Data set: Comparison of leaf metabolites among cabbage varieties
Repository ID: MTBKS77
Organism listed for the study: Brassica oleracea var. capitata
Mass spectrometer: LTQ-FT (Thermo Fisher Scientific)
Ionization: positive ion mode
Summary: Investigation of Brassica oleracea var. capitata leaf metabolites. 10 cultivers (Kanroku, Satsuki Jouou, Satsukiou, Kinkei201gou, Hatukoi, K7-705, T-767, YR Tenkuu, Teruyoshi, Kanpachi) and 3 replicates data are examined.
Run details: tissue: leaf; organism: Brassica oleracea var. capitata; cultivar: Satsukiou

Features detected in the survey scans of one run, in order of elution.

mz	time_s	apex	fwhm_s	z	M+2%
391.284	1410	8.0e3	23	-	-
1124.608	1412	8.5e3	14	-	-
235.186	1414	5.7e3	48	-	-
475.181	1416	4.2e4	10	-	-
224.185	1416	1.9e4	17	-	-
1101.765	1416	5.8e3	27	-	-
471.136	1418	4.0e4	11	-	-
378.017	1418	6.7e3	19	-	-
610.273	1420	1.6e4	26	-	-
142.097	1420	1.3e4	33	-	-
381.035	1425	3.2e4	32	-	-
609.235	1425	8.8e3	49	-	-
380.038	1427	1.7e4	39	-	-
224.185	1427	1.4e4	8	-	-
810.955	1429	7.7e3	30	-	-
611.263	1433	7.4e3	35	-	-
382.029	1436	2.4e4	20	-	-
811.903	1436	1.3e4	56	-	-
1102.620	1436	9.0e3	38	-	-
241.074	1436	5.9e3	23	-	-
366.175	1438	4.1e4	9	-	-
531.152	1442	9.8e3	8	-	-
198.185	1444	1.1e4	34	-	-
267.235	1444	8.1e3	44	-	-
818.874	1447	5.6e3	23	-	-
833.516	1450	1.1e4	25	-	-
657.264	1450	5.6e3	16	-	-
236.176	1450	5.1e3	34	-	-
474.233	1454	2.6e4	8	-	-
223.417	1454	7.9e3	12	-	-
249.206	1456	1.6e4	43	-	-
610.273	1456	1.5e4	20	-	-
309.997	1458	1.3e4	25	-	-
379.044	1458	1.2e4	17	-	-
742.255	1463	2.5e4	12	-	-
501.159	1463	2.0e4	7	-	-
382.029	1463	1.9e4	12	-	-
812.418	1463	1.3e4	60	-	-
1147.757	1463	1.2e4	90	-	-
493.117	1466	1.5e4	22	-	-
469.339	1466	9.1e3	70	-	-
377.046	1466	8.3e3	37	-	-
239.212	1466	7.6e3	36	-	-
834.408	1468	9.2e3	21	-	-
381.035	1470	3.0e4	29	-	-
224.185	1470	1.6e4	9	-	-
457.290	1472	4.4e4	14	1	-
249.206	1474	1.6e4	23	-	-
198.185	1474	1.0e4	38	-	-
540.592	1474	6.8e3	25	-	-
539.620	1479	1.3e4	22	-	-
359.749	1479	1.2e4	27	-	-
269.811	1479	1.2e4	22	-	-
142.097	1479	1.2e4	25	-	-
469.348	1481	1.1e4	20	-	-
223.418	1481	8.6e3	25	-	-
810.344	1481	3.9e3	21	-	-
380.037	1483	1.5e4	8	-	-
541.281	1485	2.3e4	135	-	-
382.029	1485	1.6e4	9	-	-
811.903	1485	1.3e4	23	-	-
269.814	1485	1.0e4	30	-	-
249.206	1487	1.7e4	27	-	-
142.097	1487	1.3e4	11	-	-
199.029	1487	1.2e4	29	-	-
818.398	1487	8.0e3	18	-	-
143.118	1487	6.6e3	23	-	-
381.035	1490	2.6e4	21	-	-
1101.763	1490	4.9e3	19	-	-
382.029	1493	2.0e4	10	-	-
308.000	1493	1.6e4	29	-	-
612.289	1493	8.7e3	36	-	-
376.020	1493	5.5e3	27	-	-
608.136	1495	3.4e4	8	-	-
551.852	1495	1.5e4	31	-	-
611.276	1495	7.4e3	27	-	-
142.097	1497	9.2e3	18	-	-
379.044	1497	8.9e3	31	-	-
871.265	1499	1.9e4	9	-	-
611.261	1499	5.8e3	38	-	-
1123.720	1501	8.3e3	22	-	-
1119.769	1501	7.6e3	23	-	-
235.173	1501	6.9e3	27	-	-
1132.736	1506	8.7e3	29	-	-
224.185	1508	1.6e4	17	-	-
249.206	1510	1.3e4	11	-	-
540.604	1510	1.1e4	44	-	-
223.421	1510	9.3e3	20	-	-
540.593	1510	8.9e3	69	3	-
978.263	1512	2.7e4	11	1	-
378.017	1512	7.6e3	52	-	-
382.029	1514	2.3e4	34	-	-
309.997	1514	1.2e4	71	-	-
1124.601	1514	6.6e3	15	-	-
142.097	1517	1.2e4	24	-	-
1495.870	1519	1.7e4	79	-	-
819.415	1524	1.1e4	24	-	-
381.035	1526	2.2e4	9	-	-
610.210	1526	1.8e4	16	-	-
1146.753	1526	1.8e4	126	1	-
